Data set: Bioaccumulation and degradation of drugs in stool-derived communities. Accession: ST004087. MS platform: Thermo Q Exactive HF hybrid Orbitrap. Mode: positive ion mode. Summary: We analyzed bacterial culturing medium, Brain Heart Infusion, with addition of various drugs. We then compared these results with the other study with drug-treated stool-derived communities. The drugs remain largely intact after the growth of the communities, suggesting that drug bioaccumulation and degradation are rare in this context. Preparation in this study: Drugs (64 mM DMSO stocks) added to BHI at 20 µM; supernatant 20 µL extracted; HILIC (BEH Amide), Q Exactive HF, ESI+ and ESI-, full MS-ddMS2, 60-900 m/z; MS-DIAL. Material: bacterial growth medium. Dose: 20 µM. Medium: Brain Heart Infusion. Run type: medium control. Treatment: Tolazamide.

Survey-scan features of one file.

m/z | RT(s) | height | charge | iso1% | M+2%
70.066 | 108 | 3.9e5 | - | - | -
312.192 | 109 | 2.0e6 | - | - | -
216.086 | 109 | 1.9e6 | - | - | -
154.990 | 109 | 1.3e6 | - | - | -
181.988 | 109 | 8.1e5 | - | - | -
164.057 | 109 | 5.5e5 | - | - | -
81.034 | 109 | 2.3e6 | - | - | -
112.087 | 109 | 1.2e6 | - | - | -
247.119 | 109 | 9.5e5 | - | - | -
97.969 | 109 | 9.3e5 | - | - | -
104.408 | 109 | 9.1e5 | - | - | -
328.915 | 109 | 9.0e5 | - | - | -
103.809 | 109 | 8.8e5 | - | - | -
186.981 | 109 | 5.7e5 | - | - | -
224.012 | 109 | 5.1e5 | - | - | -
207.207 | 110 | 2.8e6 | - | - | -
168.096 | 110 | 9.0e5 | - | - | -
148.114 | 110 | 6.1e5 | - | - | -
188.128 | 110 | 4.1e6 | 1 | 10 | -
104.405 | 110 | 3.7e6 | - | - | -
103.810 | 110 | 3.5e6 | 3 | 21 | -
60.081 | 110 | 1.5e6 | - | - | -
111.092 | 110 | 7.1e5 | - | - | -
273.144 | 110 | 5.4e5 | - | - | -
251.175 | 111 | 1.5e6 | - | - | -
72.081 | 111 | 3.9e6 | - | - | -
156.102 | 111 | 1.1e6 | - | - | -
130.086 | 111 | 6.6e5 | - | - | -
85.076 | 112 | 3.9e6 | - | - | -
186.076 | 112 | 2.6e6 | - | - | -
214.119 | 112 | 2.2e6 | - | - | -
285.160 | 112 | 1.5e6 | - | - | -
159.969 | 112 | 1.3e6 | - | - | -
286.163 | 112 | 5.8e5 | - | - | -
247.108 | 112 | 5.1e5 | - | - | -
427.255 | 112 | 4.0e5 | - | - | -
156.077 | 112 | 4.5e6 | - | - | -
747.371 | 112 | 2.8e6 | 1 | 41 | -
180.102 | 112 | 1.8e6 | - | - | -
208.181 | 112 | 1.1e6 | - | - | -
